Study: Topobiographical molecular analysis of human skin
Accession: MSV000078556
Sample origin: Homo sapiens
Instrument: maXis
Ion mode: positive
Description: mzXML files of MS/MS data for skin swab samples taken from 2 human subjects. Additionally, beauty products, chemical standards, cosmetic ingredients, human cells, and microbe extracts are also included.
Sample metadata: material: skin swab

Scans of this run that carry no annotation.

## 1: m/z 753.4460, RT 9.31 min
108.0876 (2.9%)
117.0912 (2.7%)
173.1492 (2.7%)
233.1766 (2.7%)
273.1819 (2.8%)
284.8712 (2.9%)
307.1036 (2.5%)
361.2633 (2.8%)
463.6813 (2.9%)
483.2629 (2.9%)
575.0818 (2.7%)
667.4866 (3.4%)
668.2799 (2.7%)
669.4653 (100.0%)
669.9662 (84.0%)
670.4661 (39.3%)
670.9726 (10.2%)
671.4650 (3.7%)
677.4440 (3.2%)
686.4160 (2.5%)
704.4525 (3.3%)
711.9503 (3.1%)
712.4574 (3.6%)
734.4727 (2.8%)
750.4047 (3.9%)
750.5197 (2.8%)
750.9128 (4.1%)
751.5721 (5.8%)

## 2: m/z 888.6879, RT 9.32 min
115.1110 (44.7%)
117.0921 (53.2%)
159.1373 (37.2%)
173.1521 (100.0%)
174.1540 (26.6%)
175.1314 (27.7%)
231.1959 (43.6%)
233.1721 (64.9%)
243.1786 (26.6%)
256.1580 (27.7%)
289.2341 (39.4%)
291.2109 (34.0%)
301.2195 (27.7%)
327.7626 (63.8%)
336.7570 (26.6%)
385.8014 (40.4%)
395.3140 (31.9%)
414.8275 (29.8%)
472.8838 (26.6%)
562.4130 (33.0%)
669.4565 (80.9%)
669.9631 (87.2%)
670.4717 (40.4%)
671.4806 (45.7%)
809.6097 (72.3%)
812.0956 (34.0%)
813.0910 (60.6%)
864.9536 (26.6%)

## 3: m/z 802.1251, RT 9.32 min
115.1112 (38.8%)
117.0903 (37.5%)
173.1533 (100.0%)
175.1327 (16.8%)
231.1935 (53.3%)
232.1991 (12.3%)
233.1748 (32.1%)
249.2045 (11.2%)
269.7227 (10.9%)
289.2349 (30.7%)
291.2105 (11.9%)
292.2180 (8.9%)
298.7396 (43.3%)
299.2371 (11.6%)
301.2167 (8.6%)
327.7617 (21.2%)
328.2660 (14.4%)
347.2762 (10.2%)
356.7870 (10.3%)
357.2814 (10.2%)
386.3008 (11.2%)
414.8211 (14.7%)
465.3414 (8.8%)
540.4177 (10.3%)
669.4703 (22.8%)
669.9610 (16.3%)
670.4703 (13.9%)
670.4904 (12.4%)

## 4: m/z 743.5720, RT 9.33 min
115.0764 (10.5%)
157.1222 (9.3%)
175.1307 (8.5%)
233.1739 (8.2%)
235.1144 (10.0%)
291.2134 (10.5%)
331.2454 (7.7%)
496.7132 (7.2%)
664.5149 (24.4%)
666.9836 (16.2%)
669.4653 (100.0%)
669.9642 (63.5%)
670.4662 (24.9%)
670.9731 (7.7%)
677.4585 (8.2%)
686.9444 (9.3%)
735.0512 (10.0%)
736.0414 (8.0%)
737.5027 (8.0%)
739.4259 (8.2%)
739.9402 (15.7%)
740.2042 (7.2%)
740.4180 (9.5%)
740.9410 (11.3%)
741.0082 (21.3%)
741.4385 (10.3%)
741.5086 (10.8%)
741.9327 (16.7%)

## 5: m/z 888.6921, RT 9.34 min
115.0734 (18.3%)
115.1106 (42.2%)
117.0900 (71.1%)
173.1522 (32.4%)
231.1934 (47.9%)
233.1758 (24.6%)
289.2393 (24.0%)
298.7395 (33.8%)
336.7643 (19.7%)
347.2765 (19.0%)
395.3180 (18.3%)
405.3141 (24.6%)
414.8182 (21.8%)
444.3380 (22.5%)
463.3688 (22.5%)
482.3820 (27.5%)
669.4680 (100.0%)
669.9651 (45.1%)
754.1727 (18.3%)
787.5947 (18.3%)
801.9093 (18.3%)
809.1489 (21.1%)
809.6173 (22.5%)
810.1219 (21.1%)
812.0952 (20.4%)
814.5743 (34.5%)
815.0660 (38.0%)
815.5822 (28.9%)

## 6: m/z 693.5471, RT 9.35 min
115.0761 (35.4%)
115.1116 (100.0%)
117.0902 (89.4%)
173.1538 (68.1%)
175.1308 (69.9%)
211.2026 (31.8%)
231.1960 (45.1%)
232.2029 (26.5%)
233.1745 (31.0%)
289.2351 (33.6%)
298.7389 (31.8%)
327.7650 (54.9%)
327.9278 (28.3%)
356.7726 (32.8%)
656.0044 (31.0%)
656.4984 (35.4%)
656.9981 (30.1%)
659.4678 (31.0%)
678.6252 (60.2%)
685.0152 (77.0%)
685.5192 (93.8%)
686.0170 (61.1%)
686.5212 (38.0%)
687.4940 (28.3%)
690.0068 (31.8%)
690.5217 (34.5%)
691.4852 (47.8%)
691.5309 (36.3%)

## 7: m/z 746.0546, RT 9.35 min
115.0772 (11.1%)
157.1211 (19.3%)
159.1356 (7.9%)
233.1714 (15.1%)
273.1981 (6.9%)
291.7201 (6.5%)
349.2665 (6.9%)
529.0550 (7.1%)
541.8350 (6.1%)
664.5030 (12.1%)
665.0080 (6.7%)
666.9886 (37.2%)
667.4894 (27.0%)
667.9871 (9.0%)
669.4622 (81.0%)
669.9611 (24.9%)
670.4655 (16.3%)
684.9468 (6.3%)
735.0501 (7.5%)
735.5466 (11.9%)
742.4377 (7.5%)
743.0787 (6.9%)
743.4370 (6.5%)
743.5551 (84.1%)
743.9949 (7.1%)
744.0591 (100.0%)

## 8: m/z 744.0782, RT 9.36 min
115.0772 (32.7%)
117.0920 (12.1%)
157.1218 (34.1%)
215.1621 (15.7%)
233.1748 (46.7%)
309.2718 (22.0%)
371.2314 (13.9%)
664.5148 (21.5%)
665.0093 (22.4%)
665.5012 (30.1%)
666.9868 (91.1%)
667.4870 (46.7%)
667.9852 (19.7%)
669.4627 (100.0%)
669.9656 (52.5%)
670.4700 (51.6%)
670.9675 (18.8%)
671.4697 (13.9%)
683.9640 (13.9%)
736.0432 (18.8%)
740.5225 (17.0%)
740.9435 (16.1%)
741.0188 (46.2%)
741.4276 (22.4%)
741.5219 (34.1%)
741.9296 (27.8%)
742.0327 (19.3%)
742.5490 (17.5%)

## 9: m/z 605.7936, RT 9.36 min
115.1115 (52.0%)
117.0900 (30.2%)
173.1512 (63.7%)
214.1526 (44.1%)
231.1957 (26.8%)
233.1765 (24.0%)
269.7171 (34.6%)
270.2207 (34.1%)
299.7408 (24.6%)
327.7634 (29.0%)
330.2396 (24.0%)
347.2784 (25.7%)
597.9517 (62.0%)
598.1207 (72.6%)
598.4579 (100.0%)
598.7840 (34.6%)
598.9541 (22.9%)
599.7710 (74.9%)
600.1064 (67.6%)
600.4437 (68.1%)
601.4123 (25.1%)
602.1005 (29.6%)
603.7914 (84.4%)
604.1293 (79.9%)

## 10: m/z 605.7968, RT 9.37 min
115.1106 (45.3%)
117.0911 (23.1%)
173.1534 (44.3%)
175.1318 (17.5%)
214.1523 (15.0%)
233.1734 (30.4%)
241.1996 (13.9%)
243.1751 (14.5%)
269.7181 (30.3%)
270.2178 (12.5%)
272.1975 (23.7%)
291.2131 (13.1%)
298.7380 (20.4%)
539.4218 (12.5%)
597.9556 (14.6%)
598.1207 (51.5%)
598.4552 (47.4%)
598.7834 (44.0%)
599.7704 (57.8%)
600.1055 (51.1%)
600.4423 (52.3%)
600.7735 (13.1%)
601.4254 (21.2%)
603.7979 (32.4%)
604.1322 (100.0%)

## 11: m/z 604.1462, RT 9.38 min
115.1110 (27.3%)
117.0906 (68.5%)
173.1533 (56.0%)
175.1315 (26.1%)
214.1505 (20.5%)
231.1969 (18.2%)
233.1743 (63.6%)
243.1787 (17.0%)
269.7164 (29.2%)
272.1972 (20.5%)
289.2343 (15.1%)
298.7416 (40.0%)
309.2761 (28.1%)
327.7650 (15.9%)
429.2755 (26.7%)
598.1193 (73.3%)
598.4544 (100.0%)
598.7869 (42.0%)
599.7745 (81.8%)
600.1061 (63.6%)
600.4398 (60.8%)
600.7748 (22.2%)
601.4257 (40.9%)
601.7561 (19.0%)

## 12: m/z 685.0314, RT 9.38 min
115.1115 (34.7%)
117.0904 (23.0%)
173.1536 (62.7%)
174.1590 (12.3%)
175.1323 (17.8%)
231.1944 (54.0%)
233.1756 (32.1%)
269.7182 (42.0%)
270.2208 (17.5%)
272.1953 (13.4%)
289.2333 (20.4%)
298.7402 (23.9%)
299.2370 (18.1%)
301.2126 (12.0%)
327.7628 (35.3%)
385.8040 (18.1%)
407.2955 (12.0%)
414.8181 (12.5%)
444.3434 (11.4%)
505.3339 (11.4%)
655.9958 (22.5%)
677.8367 (12.0%)
681.0063 (31.5%)
681.5090 (100.0%)
682.0051 (71.7%)
682.5068 (36.2%)
683.0039 (19.8%)
683.4910 (14.9%)

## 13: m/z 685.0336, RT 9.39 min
115.1114 (42.2%)
117.0902 (26.6%)
173.1536 (100.0%)
174.1555 (27.5%)
175.1331 (19.4%)
231.1949 (77.5%)
233.1749 (50.0%)
269.7180 (49.7%)
270.2208 (17.2%)
270.7239 (17.2%)
272.1964 (26.6%)
289.2385 (39.7%)
291.2169 (46.2%)
298.7394 (42.8%)
299.2391 (52.5%)
301.2174 (20.6%)
327.7584 (40.3%)
328.2578 (38.1%)
347.2758 (25.3%)
356.7788 (32.8%)
385.8052 (21.2%)
386.3041 (17.2%)
680.9958 (53.1%)
681.5032 (39.4%)
681.9990 (83.1%)
682.1683 (21.2%)
682.5137 (25.9%)
683.1766 (18.8%)

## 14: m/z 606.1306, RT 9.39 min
115.1111 (25.9%)
117.0903 (57.8%)
173.1528 (82.4%)
175.1330 (34.5%)
233.1747 (58.0%)
243.1758 (33.4%)
269.7191 (30.2%)
289.2353 (21.9%)
327.7606 (31.3%)
429.2799 (43.6%)
597.9540 (29.4%)
598.1224 (56.7%)
598.4545 (56.7%)
598.7875 (44.7%)
599.7706 (82.1%)
600.1055 (73.5%)
600.4427 (44.7%)
600.7742 (30.5%)
601.1093 (21.4%)
601.4227 (44.7%)
601.7601 (35.8%)
603.7961 (100.0%)
604.1286 (97.6%)
604.4658 (76.5%)

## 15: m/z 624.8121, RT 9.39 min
115.1129 (24.3%)
117.0909 (41.7%)
173.1542 (49.7%)
214.1564 (15.2%)
231.1941 (17.7%)
233.1731 (19.9%)
255.1533 (12.7%)
269.7174 (25.6%)
270.2182 (13.8%)
298.7392 (13.4%)
299.2375 (12.9%)
356.7824 (15.9%)
405.3141 (12.0%)
617.4690 (55.8%)
617.8033 (77.3%)
618.1369 (35.6%)
618.4701 (27.4%)
619.1230 (36.7%)
619.4529 (61.9%)
619.7861 (15.2%)
620.1246 (11.1%)
621.1135 (15.9%)
621.4302 (10.7%)
623.1409 (100.0%)

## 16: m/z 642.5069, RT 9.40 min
115.1111 (23.9%)
117.0895 (17.4%)
137.0906 (8.7%)
173.1508 (19.9%)
175.1329 (10.9%)
231.1940 (10.9%)
233.1722 (31.4%)
298.7368 (14.9%)
356.7878 (8.7%)
437.6677 (17.7%)
481.8797 (9.6%)
485.3468 (8.7%)
636.8162 (25.2%)
637.1506 (30.4%)
637.4879 (32.9%)
637.8217 (12.4%)
638.4653 (21.7%)
638.9697 (42.2%)
639.1322 (15.8%)
639.4692 (22.1%)
639.5305 (13.7%)
639.9759 (12.7%)
640.4455 (100.0%)
640.8040 (9.0%)
640.9438 (71.1%)

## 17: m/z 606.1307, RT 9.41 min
115.1128 (35.3%)
117.0906 (32.4%)
173.1526 (55.0%)
175.1328 (22.3%)
231.1951 (32.0%)
233.1734 (51.7%)
269.7200 (30.8%)
272.1973 (34.6%)
298.7382 (26.2%)
301.2165 (26.0%)
327.7618 (22.1%)
330.2378 (19.2%)
429.2805 (20.3%)
598.1199 (61.9%)
598.4559 (62.2%)
598.7917 (32.8%)
599.4583 (20.1%)
599.7759 (100.0%)
600.1063 (99.4%)
600.4431 (43.5%)
601.4265 (28.2%)
601.7574 (29.5%)
602.0933 (18.0%)
603.7975 (96.9%)
604.1314 (80.4%)
604.4639 (48.8%)

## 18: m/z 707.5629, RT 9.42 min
115.1122 (15.2%)
117.0915 (5.4%)
173.1524 (21.5%)
175.1339 (12.1%)
175.1591 (3.4%)
231.1941 (5.3%)
233.1716 (4.1%)
251.1636 (4.6%)
283.2634 (5.6%)
289.2407 (6.2%)
338.2329 (3.6%)
365.1295 (4.4%)
429.2780 (3.5%)
669.4713 (4.2%)
669.9698 (3.2%)
695.9827 (8.9%)
696.9820 (3.5%)
699.0394 (6.0%)
699.5343 (9.3%)
700.5439 (3.2%)
703.9951 (75.9%)
704.4959 (100.0%)
704.9996 (55.9%)
705.4983 (38.6%)
706.0007 (6.7%)

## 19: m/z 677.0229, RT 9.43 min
115.1113 (35.7%)
116.1134 (10.0%)
117.0901 (43.1%)
173.1531 (100.0%)
175.1322 (30.1%)
203.1637 (14.2%)
231.1946 (53.5%)
233.1742 (53.5%)
234.1782 (8.0%)
241.2141 (9.0%)
255.2330 (11.8%)
269.2518 (13.0%)
283.2668 (13.9%)
289.2353 (31.0%)
290.2377 (11.2%)
291.2152 (24.7%)
320.2332 (8.1%)
347.2750 (7.4%)
349.2559 (22.3%)
350.2645 (9.1%)
407.3015 (11.7%)
465.3415 (10.3%)
523.3840 (11.5%)
639.4675 (9.5%)
673.9830 (9.5%)
674.4709 (10.7%)
674.9773 (31.6%)
675.4760 (36.7%)

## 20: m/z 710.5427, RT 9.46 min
115.1103 (2.6%)
117.0914 (3.3%)
173.1537 (5.9%)
231.1951 (5.0%)
233.1747 (2.4%)
685.0145 (2.1%)
685.5176 (1.4%)
686.0259 (1.6%)
687.5046 (1.2%)
699.0316 (2.7%)
699.5430 (1.5%)
706.4725 (6.0%)
706.9760 (14.5%)
707.4755 (10.9%)
707.5471 (77.5%)
707.9734 (4.7%)
708.0480 (100.0%)
708.4767 (2.2%)
708.5497 (32.0%)
708.7435 (1.1%)
708.8611 (1.0%)
708.9766 (1.2%)

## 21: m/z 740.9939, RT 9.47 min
110.0638 (8.1%)
117.0910 (12.7%)
178.0757 (9.9%)
233.1735 (8.5%)
249.0623 (9.5%)
262.7062 (9.5%)
300.0988 (8.8%)
315.1307 (8.1%)
478.2986 (9.2%)
685.9564 (8.5%)
692.4965 (8.8%)
698.4883 (100.0%)
698.9872 (87.3%)
699.4833 (66.5%)
699.6984 (13.4%)
699.9931 (26.1%)
700.5033 (11.0%)
706.4594 (12.4%)
706.9666 (17.0%)
714.9824 (9.5%)
715.9600 (8.5%)
716.4528 (24.7%)
716.9606 (11.7%)
737.0712 (11.3%)
738.0439 (9.2%)
738.5350 (19.1%)
739.0457 (18.0%)
739.4589 (8.5%)

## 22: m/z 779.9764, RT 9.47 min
173.1512 (10.2%)
174.1551 (3.4%)
175.1298 (4.8%)
263.1801 (3.4%)
424.3401 (3.0%)
575.2861 (3.3%)
688.2860 (3.3%)
695.0280 (3.0%)
696.0083 (24.5%)
696.5144 (16.6%)
697.0109 (17.8%)
697.5076 (9.0%)
697.8715 (3.1%)
698.0139 (3.8%)
698.4865 (100.0%)
698.8415 (3.7%)
698.9872 (84.1%)
699.4285 (3.4%)
699.4878 (37.8%)
699.9860 (18.9%)
700.4865 (9.4%)
740.9736 (3.1%)
776.5533 (6.0%)
777.4266 (6.9%)
777.5281 (7.3%)
777.9449 (4.6%)
778.0260 (7.9%)
778.4390 (4.3%)

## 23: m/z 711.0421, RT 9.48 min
115.1123 (4.6%)
117.0907 (2.1%)
159.1327 (1.8%)
173.1536 (7.5%)
174.1523 (2.1%)
175.1335 (1.8%)
231.1937 (3.4%)
233.1717 (1.4%)
347.2748 (1.2%)
685.0141 (3.2%)
685.5142 (4.6%)
686.0261 (1.4%)
686.5109 (1.3%)
687.4958 (1.1%)
699.0282 (2.3%)
699.5356 (3.2%)
700.0360 (1.6%)
706.9742 (8.7%)
707.4205 (1.2%)
707.4755 (12.7%)
707.5462 (75.0%)
707.9775 (8.8%)
708.0479 (100.0%)
708.3181 (1.4%)
708.4865 (4.1%)
708.5488 (60.0%)
708.9712 (1.1%)
709.0522 (14.5%)

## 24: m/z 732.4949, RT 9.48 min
174.1577 (5.6%)
175.1298 (5.6%)
269.2428 (5.1%)
283.2658 (5.3%)
298.7365 (5.8%)
414.8189 (5.3%)
568.4068 (5.6%)
570.4278 (5.8%)
669.4619 (5.1%)
679.8311 (6.3%)
686.0347 (6.6%)
687.4935 (8.6%)
694.2084 (6.8%)
698.4852 (78.3%)
698.9865 (100.0%)
699.4904 (26.5%)
699.9843 (11.9%)
700.4781 (16.4%)
700.9916 (5.3%)
709.4933 (5.3%)
712.9866 (11.9%)
713.4828 (17.4%)
713.5715 (5.6%)
713.9799 (8.3%)
728.5212 (5.6%)
729.4785 (5.8%)
729.5444 (8.6%)
730.0444 (8.6%)

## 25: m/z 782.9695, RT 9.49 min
184.0872 (3.9%)
335.9181 (4.1%)
395.2583 (4.1%)
480.3880 (3.7%)
595.4158 (4.1%)
599.4200 (3.9%)
670.2800 (4.1%)
698.0045 (4.7%)
698.1165 (3.9%)
698.4849 (100.0%)
698.9893 (86.6%)
699.0601 (4.1%)
699.3515 (4.8%)
699.4887 (52.1%)
699.9952 (18.4%)
700.4846 (4.7%)
706.4711 (6.3%)
706.9985 (6.9%)
711.4753 (3.9%)
712.5045 (4.3%)
716.4423 (4.1%)
732.4797 (5.4%)
734.9570 (4.5%)
740.9736 (4.1%)
759.4335 (3.9%)
779.4410 (6.0%)
781.0959 (7.6%)
782.9655 (4.3%)

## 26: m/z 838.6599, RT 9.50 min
101.0954 (27.4%)
115.1098 (40.0%)
117.0922 (28.4%)
118.0893 (25.3%)
173.1572 (100.0%)
174.1552 (33.7%)
175.1299 (35.8%)
186.1213 (27.4%)
203.1646 (25.3%)
215.1656 (21.1%)
233.1750 (22.1%)
251.1738 (22.1%)
309.2866 (25.3%)
336.2098 (22.1%)
380.7340 (21.1%)
439.8082 (28.4%)
440.3546 (22.1%)
540.9238 (26.3%)
615.4973 (27.4%)
694.0150 (23.2%)
697.4761 (22.1%)
698.9756 (44.2%)
707.4722 (24.2%)
741.4611 (40.0%)
769.9733 (22.1%)
829.8976 (23.2%)
835.7287 (26.3%)
836.9476 (24.2%)

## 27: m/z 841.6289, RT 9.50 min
115.1123 (12.3%)
117.0887 (18.9%)
117.1234 (6.9%)
159.1372 (6.9%)
173.1504 (23.3%)
191.1234 (6.6%)
215.1563 (6.3%)
231.1938 (7.9%)
233.1712 (20.5%)
268.9787 (8.5%)
308.2682 (8.5%)
311.2039 (6.3%)
369.2423 (6.3%)
427.2971 (6.6%)
449.2774 (6.3%)
506.3390 (8.8%)
760.0257 (8.2%)
825.7065 (7.6%)
837.6207 (7.9%)
837.9602 (10.4%)
838.0983 (7.3%)
838.4034 (8.8%)
838.6367 (61.8%)
838.9540 (7.6%)
839.1406 (100.0%)
839.6365 (52.7%)
839.8778 (6.9%)
841.6173 (65.6%)

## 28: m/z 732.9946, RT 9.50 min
233.1582 (6.1%)
291.0923 (6.1%)
365.1544 (6.1%)
395.8002 (7.7%)
436.1841 (6.8%)
439.9958 (8.9%)
648.4564 (6.8%)
685.0203 (15.6%)
685.5137 (6.1%)
686.5350 (5.8%)
689.0065 (6.1%)
698.4268 (6.1%)
698.4855 (100.0%)
698.8367 (6.4%)
698.9882 (70.3%)
699.1783 (6.8%)
699.2172 (8.0%)
699.4899 (46.6%)
699.6358 (7.4%)
699.9973 (17.8%)
700.4973 (9.5%)
702.9823 (6.1%)
712.9893 (23.0%)
713.4838 (13.5%)
713.9743 (15.0%)
730.0084 (7.7%)
730.0568 (14.4%)
731.0334 (6.1%)

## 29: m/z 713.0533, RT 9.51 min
115.1121 (4.5%)
116.1174 (2.0%)
173.1548 (2.0%)
174.1561 (2.4%)
231.1895 (1.8%)
298.7436 (3.7%)
347.2722 (2.7%)
367.2698 (2.8%)
562.9220 (2.1%)
685.0167 (8.6%)
685.5140 (5.9%)
686.0215 (4.0%)
686.5142 (2.4%)
686.5558 (2.0%)
687.0254 (2.4%)
687.5002 (2.4%)
687.9917 (1.9%)
688.5082 (2.5%)
692.7084 (2.4%)
706.4554 (1.9%)
708.8848 (2.1%)
709.0536 (5.3%)
709.4672 (2.0%)
709.5537 (6.3%)
710.0253 (84.6%)
710.5272 (100.0%)
711.0285 (34.4%)
711.5297 (18.6%)

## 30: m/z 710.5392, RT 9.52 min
101.0977 (1.1%)
115.1104 (2.9%)
116.1141 (1.5%)
117.0907 (3.7%)
173.1530 (6.2%)
174.1603 (1.1%)
231.1940 (2.4%)
233.1774 (2.2%)
291.2157 (1.6%)
347.2750 (1.1%)
685.0160 (2.9%)
685.5210 (4.7%)
688.4807 (1.2%)
699.0376 (3.0%)
699.5314 (4.2%)
700.0310 (2.7%)
706.4748 (5.8%)
706.9749 (17.2%)
707.4757 (12.0%)
707.5469 (99.9%)
707.9779 (7.4%)
708.0481 (100.0%)
708.4760 (2.6%)
708.5493 (51.6%)
708.9824 (1.6%)

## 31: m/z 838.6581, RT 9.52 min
101.0904 (71.0%)
115.0754 (37.1%)
115.1117 (75.8%)
117.0909 (95.1%)
118.0945 (32.2%)
159.1371 (51.6%)
166.1268 (37.1%)
173.1512 (80.6%)
175.1329 (35.5%)
186.1293 (33.9%)
191.1535 (33.9%)
192.1664 (38.7%)
231.1942 (100.0%)
235.2026 (35.5%)
289.2397 (33.9%)
298.7365 (33.9%)
330.2287 (43.5%)
347.2757 (37.1%)
408.3091 (35.5%)
488.3646 (33.9%)
506.3476 (53.2%)
698.4913 (79.0%)
698.9872 (45.1%)
699.9772 (40.3%)
731.5867 (35.5%)
830.1069 (54.8%)
831.1224 (35.5%)
835.2339 (33.9%)

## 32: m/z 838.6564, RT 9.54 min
95.9826 (14.0%)
115.1124 (42.7%)
116.1128 (21.7%)
117.0906 (27.4%)
118.0928 (15.9%)
157.1275 (14.7%)
173.1531 (100.0%)
174.1565 (26.1%)
175.1326 (24.2%)
185.1270 (16.6%)
231.1976 (29.3%)
233.1750 (24.2%)
234.1772 (17.2%)
291.2157 (31.8%)
313.1919 (14.0%)
349.2666 (14.7%)
371.2389 (22.3%)
385.7936 (14.0%)
456.4738 (15.9%)
698.9971 (14.7%)
736.2348 (15.3%)
830.6204 (16.6%)
832.6273 (14.7%)
836.6121 (15.9%)
836.9321 (20.4%)

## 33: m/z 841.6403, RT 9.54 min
97.0647 (3.4%)
115.0777 (5.6%)
115.1136 (5.1%)
117.0905 (10.1%)
145.1193 (7.2%)
173.1528 (15.5%)
175.1312 (7.5%)
206.1194 (3.2%)
231.1947 (8.8%)
233.1683 (6.7%)
241.1920 (3.8%)
349.2578 (4.7%)
430.2859 (3.7%)
510.9075 (3.4%)
525.8494 (3.5%)
545.3715 (4.1%)
679.4785 (4.4%)
737.5031 (4.7%)
808.5033 (3.4%)
812.8621 (3.8%)
830.1191 (4.5%)
835.5872 (3.4%)
836.1477 (3.7%)
838.6351 (87.5%)
838.8937 (3.8%)
839.1365 (100.0%)
839.6372 (42.8%)
839.9440 (3.4%)

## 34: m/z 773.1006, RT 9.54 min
157.1204 (38.4%)
158.1279 (25.6%)
173.1600 (69.8%)
233.1793 (39.5%)
253.2181 (29.1%)
261.7050 (29.1%)
482.3813 (25.6%)
557.6180 (25.6%)
679.4474 (29.1%)
685.0247 (25.6%)
688.4424 (27.9%)
693.5427 (100.0%)
694.0371 (58.1%)
694.5262 (36.0%)
696.0070 (68.6%)
696.4982 (90.7%)
697.0251 (30.2%)
698.4874 (55.8%)
699.0103 (52.3%)
699.4958 (26.7%)
699.9911 (37.2%)
707.4716 (27.9%)
709.4667 (31.4%)
752.9274 (26.7%)
765.5051 (25.6%)
769.0627 (25.6%)
769.5994 (27.9%)
770.5627 (74.4%)

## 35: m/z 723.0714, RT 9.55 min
115.1114 (52.4%)
117.0918 (39.7%)
173.1544 (63.5%)
175.1353 (23.8%)
203.1709 (29.4%)
231.1997 (24.6%)
232.2031 (17.5%)
233.1718 (46.8%)
270.2162 (19.8%)
328.2523 (18.3%)
386.3059 (19.0%)
387.2693 (18.3%)
468.3252 (19.0%)
685.0286 (46.0%)
687.4921 (24.6%)
692.7591 (21.4%)
693.6909 (19.8%)
709.8703 (17.5%)
714.0374 (24.6%)
714.5366 (31.0%)
715.8527 (19.8%)
717.5239 (22.2%)
720.0473 (23.8%)
720.2215 (17.5%)
720.5459 (20.6%)
721.5040 (27.8%)
721.5587 (100.0%)

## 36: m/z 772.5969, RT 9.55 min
111.1135 (24.5%)
115.1105 (32.4%)
117.0908 (34.3%)
157.1224 (34.3%)
175.1337 (34.3%)
215.1591 (58.8%)
228.1312 (21.6%)
279.2252 (23.5%)
291.2181 (24.5%)
316.1902 (20.6%)
367.2777 (22.6%)
464.3495 (21.6%)
487.2939 (36.3%)
505.3637 (24.5%)
512.7930 (21.6%)
693.5314 (52.9%)
694.0286 (84.3%)
694.5342 (76.5%)
696.0021 (76.5%)
696.5129 (41.2%)
698.4911 (69.6%)
698.9896 (100.0%)
706.9863 (21.6%)
769.5434 (35.3%)
769.5755 (54.9%)
769.6139 (41.2%)
770.0508 (21.6%)
770.5581 (67.6%)

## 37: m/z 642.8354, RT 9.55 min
117.0910 (62.6%)
166.1271 (20.9%)
173.1535 (66.9%)
175.1315 (24.4%)
214.1561 (20.9%)
231.1967 (26.6%)
233.1731 (54.7%)
272.1977 (35.2%)
339.2536 (20.9%)
347.2762 (23.7%)
394.8077 (19.4%)
429.2841 (35.2%)
502.0537 (19.4%)
543.3808 (22.3%)
552.3731 (21.6%)
621.4131 (25.9%)
636.8137 (100.0%)
637.1540 (72.6%)
637.4830 (47.5%)
637.8184 (39.6%)
638.4692 (66.9%)
638.8008 (49.6%)
639.1356 (20.1%)
639.4684 (41.0%)
639.8185 (20.1%)
640.4462 (57.5%)
640.5428 (20.9%)
640.9459 (23.0%)

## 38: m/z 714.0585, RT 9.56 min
101.0618 (4.5%)
115.1120 (16.7%)
173.1534 (18.3%)
175.1340 (8.6%)
205.1931 (4.7%)
269.7209 (9.0%)
289.2320 (5.1%)
328.2675 (4.5%)
371.2548 (5.4%)
385.8002 (7.3%)
386.3059 (4.7%)
387.3226 (4.5%)
414.8155 (4.7%)
648.4722 (5.2%)
685.0200 (18.3%)
685.5208 (11.6%)
686.0167 (5.1%)
686.5251 (6.2%)
687.4890 (9.2%)
688.0008 (8.4%)
709.9611 (7.7%)
710.0240 (44.9%)
710.4067 (7.7%)
710.5278 (100.0%)
710.8881 (7.3%)
711.0265 (71.3%)
711.5294 (26.0%)
712.0238 (13.9%)

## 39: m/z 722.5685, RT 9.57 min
115.1107 (19.4%)
117.0916 (22.9%)
157.1272 (20.9%)
173.1531 (47.3%)
174.1564 (25.7%)
175.1311 (22.9%)
231.1969 (18.1%)
232.1967 (10.5%)
233.1742 (14.0%)
255.1535 (11.1%)
298.7379 (14.0%)
685.0216 (22.9%)
685.5145 (20.3%)
693.1462 (10.2%)
714.0380 (100.0%)
714.5446 (21.3%)
715.0366 (22.9%)
715.5601 (12.4%)
716.5164 (17.1%)
717.5104 (9.5%)
719.0232 (13.0%)
719.5339 (10.2%)
719.5898 (12.1%)
719.8925 (10.5%)
720.0276 (16.8%)
720.5558 (11.7%)
720.6224 (9.8%)
721.0002 (11.7%)

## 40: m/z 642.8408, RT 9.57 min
115.0755 (25.6%)
115.1100 (27.2%)
117.0899 (38.1%)
173.1538 (40.8%)
175.1332 (27.2%)
185.1353 (28.3%)
214.1535 (24.5%)
231.1937 (41.3%)
233.1746 (53.3%)
243.1761 (22.8%)
261.2053 (25.0%)
269.7159 (23.4%)
272.1993 (33.2%)
298.7410 (29.9%)
301.2158 (24.5%)
327.7577 (23.9%)
371.2355 (29.9%)
636.8222 (86.5%)
637.1531 (100.0%)
637.4819 (60.9%)
638.1619 (21.7%)
638.4644 (49.5%)
638.7975 (65.2%)
639.1354 (54.9%)
639.4709 (21.7%)
640.1227 (26.6%)
640.4485 (51.1%)
640.9526 (40.2%)

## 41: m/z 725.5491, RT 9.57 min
115.0767 (2.9%)
115.1107 (8.2%)
117.0913 (12.3%)
173.1524 (18.3%)
174.1565 (4.2%)
175.1311 (4.9%)
214.1544 (2.7%)
231.1979 (4.5%)
233.1708 (4.2%)
234.1775 (3.1%)
289.2362 (2.5%)
347.2835 (2.8%)
387.2638 (2.9%)
445.3080 (2.5%)
675.4534 (2.6%)
685.5231 (2.6%)
687.4992 (2.5%)
698.4728 (3.6%)
714.0416 (9.5%)
714.5408 (6.7%)
715.0458 (5.0%)
716.0195 (2.5%)
717.0187 (5.0%)
717.5246 (3.3%)
722.0707 (3.1%)
722.5517 (96.7%)
723.0529 (100.0%)
723.5552 (38.4%)

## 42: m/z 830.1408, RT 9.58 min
115.1117 (92.2%)
116.1144 (26.7%)
117.0913 (50.0%)
159.1315 (24.4%)
173.1527 (100.0%)
187.0719 (28.9%)
214.1602 (28.9%)
231.1931 (83.3%)
233.1711 (54.4%)
249.1983 (25.6%)
269.7211 (56.7%)
270.2292 (25.6%)
289.2339 (26.7%)
290.2395 (36.7%)
300.7470 (32.2%)
337.2600 (28.9%)
357.2839 (30.0%)
364.7748 (28.9%)
415.3197 (27.8%)
463.3560 (51.1%)
472.8795 (27.8%)
541.3992 (46.6%)
542.4002 (25.6%)
561.4032 (25.6%)
568.9290 (31.1%)
743.5582 (26.7%)
827.0787 (28.9%)
827.1187 (34.4%)

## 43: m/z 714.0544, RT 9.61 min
115.1115 (39.0%)
117.0901 (28.0%)
159.1397 (15.9%)
173.1528 (100.0%)
174.1554 (13.3%)
175.1317 (24.9%)
214.1549 (13.9%)
231.1940 (54.6%)
233.1735 (43.3%)
234.1789 (23.4%)
241.1991 (19.1%)
243.1750 (17.9%)
269.7155 (56.9%)
270.2200 (16.2%)
289.2366 (16.2%)
298.7372 (35.0%)
301.2186 (15.3%)
327.7605 (32.9%)
328.2620 (17.0%)
347.2795 (13.0%)
356.7793 (27.2%)
385.8006 (23.7%)
414.8227 (12.7%)
472.8639 (15.3%)
710.0232 (41.9%)
710.5271 (58.4%)
711.0255 (44.8%)
711.5331 (23.4%)

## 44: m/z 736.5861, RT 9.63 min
115.1104 (17.1%)
117.0915 (9.9%)
173.1531 (11.5%)
227.2021 (6.2%)
231.1989 (10.5%)
234.1790 (4.5%)
251.1580 (4.3%)
310.2908 (4.8%)
367.7614 (4.3%)
405.3235 (4.3%)
428.8284 (4.3%)
698.9852 (5.8%)
699.4851 (5.4%)
713.9880 (4.6%)
725.0107 (4.3%)
728.0453 (8.0%)
732.3992 (4.6%)
732.8418 (4.6%)
733.0157 (38.3%)
733.5198 (100.0%)
733.7773 (4.3%)
734.0212 (35.3%)
734.2209 (7.3%)
734.5260 (18.4%)
735.0108 (5.9%)
735.0452 (7.0%)

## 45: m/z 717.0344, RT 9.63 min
115.1115 (30.2%)
117.0906 (24.2%)
157.1236 (5.0%)
159.1362 (5.1%)
173.1527 (47.2%)
174.1586 (7.1%)
175.1323 (7.7%)
231.1939 (24.7%)
233.1737 (13.8%)
241.1995 (4.9%)
243.1757 (8.4%)
249.2053 (4.5%)
269.7167 (15.1%)
270.2214 (8.1%)
272.1944 (7.3%)
289.2367 (10.7%)
298.7402 (10.2%)
299.2390 (9.6%)
301.2159 (8.3%)
327.7608 (8.1%)
328.2646 (5.9%)
330.2386 (6.5%)
347.2795 (7.5%)
356.7849 (8.7%)
405.3186 (5.9%)
714.0364 (100.0%)
714.5404 (74.2%)
715.0404 (34.8%)

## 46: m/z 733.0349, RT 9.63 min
117.0909 (34.5%)
173.1523 (41.5%)
175.1322 (12.2%)
233.1733 (19.5%)
281.2494 (14.3%)
309.2769 (33.5%)
310.2801 (12.2%)
559.3486 (13.6%)
577.3759 (12.9%)
693.4322 (10.5%)
698.4830 (20.2%)
698.9891 (16.4%)
699.4993 (13.6%)
714.5280 (12.5%)
725.0130 (13.2%)
728.0695 (14.3%)
728.5013 (15.0%)
729.0107 (100.0%)
729.5123 (55.4%)
730.0202 (31.0%)
730.5444 (18.1%)
731.0547 (12.2%)
731.3773 (12.5%)
731.5117 (12.5%)

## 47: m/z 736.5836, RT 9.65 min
115.1101 (10.8%)
117.0906 (12.9%)
173.1524 (33.4%)
175.1331 (7.4%)
231.1969 (7.4%)
233.1764 (8.6%)
280.1851 (5.8%)
289.2351 (6.1%)
297.2729 (4.4%)
461.2995 (4.5%)
501.3007 (6.1%)
724.5134 (4.9%)
725.5053 (5.5%)
728.0527 (5.4%)
728.5497 (4.6%)
732.2272 (4.9%)
733.0151 (67.3%)
733.5193 (100.0%)
733.6530 (5.0%)
734.0206 (76.9%)
734.2191 (5.7%)
734.5205 (35.2%)
734.7371 (4.3%)
735.0192 (15.5%)

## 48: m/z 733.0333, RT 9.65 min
101.0954 (16.2%)
115.1109 (28.5%)
117.0908 (15.1%)
118.0940 (14.2%)
157.1225 (9.5%)
173.1535 (62.6%)
175.1352 (10.9%)
231.1910 (10.9%)
233.1738 (11.2%)
289.2389 (11.5%)
309.2780 (15.4%)
367.2469 (8.7%)
675.4450 (10.6%)
724.5129 (32.1%)
725.0008 (12.3%)
728.0576 (12.9%)
728.5069 (35.5%)
728.5555 (9.8%)
729.0144 (100.0%)
729.5179 (67.9%)
730.0148 (13.4%)
730.5169 (12.9%)
730.5583 (14.0%)
731.0541 (14.5%)
731.5329 (19.6%)

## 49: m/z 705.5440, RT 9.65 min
115.1109 (49.8%)
116.1143 (14.1%)
117.0908 (81.6%)
159.1362 (15.4%)
173.1532 (100.0%)
174.1568 (25.1%)
175.1319 (29.8%)
231.1947 (81.6%)
233.1745 (53.5%)
261.2090 (20.1%)
289.2364 (27.8%)
291.2182 (17.1%)
309.2765 (26.8%)
347.2802 (15.7%)
349.2615 (37.5%)
387.2792 (12.7%)
407.3015 (16.7%)
465.3340 (27.4%)
695.4946 (16.7%)
699.0242 (16.4%)
699.5302 (16.7%)
702.4980 (18.7%)
702.6188 (33.8%)
702.9916 (22.7%)
703.5109 (18.7%)
703.6246 (19.4%)
703.8391 (14.4%)
703.9976 (81.6%)

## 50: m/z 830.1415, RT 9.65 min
115.1123 (58.5%)
117.0889 (18.2%)
118.0954 (10.3%)
173.1525 (100.0%)
174.1561 (13.5%)
175.1322 (17.1%)
231.1938 (51.2%)
233.1748 (35.6%)
289.2390 (25.9%)
291.2182 (11.2%)
298.7361 (22.4%)
301.7130 (14.7%)
307.2486 (11.5%)
308.2436 (11.2%)
327.7632 (24.4%)
347.2775 (10.0%)
356.7818 (15.0%)
357.2846 (13.8%)
386.3035 (18.8%)
394.8014 (11.2%)
405.3219 (15.6%)
429.2774 (12.6%)
446.3365 (11.2%)
504.3724 (11.2%)
598.4651 (12.6%)
714.5547 (12.9%)
826.6121 (13.8%)
827.6584 (20.3%)

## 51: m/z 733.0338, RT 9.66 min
115.1101 (21.4%)
117.0899 (17.1%)
173.1525 (44.2%)
174.1598 (6.2%)
231.1941 (9.7%)
233.1750 (10.8%)
251.1637 (6.0%)
289.2321 (6.6%)
291.2189 (6.2%)
309.2051 (6.5%)
309.2789 (8.1%)
618.4095 (6.6%)
724.5068 (8.4%)
725.4988 (8.4%)
728.0468 (8.2%)
728.5125 (15.5%)
729.0120 (100.0%)
729.5139 (58.5%)
730.0177 (22.2%)
730.5480 (17.8%)
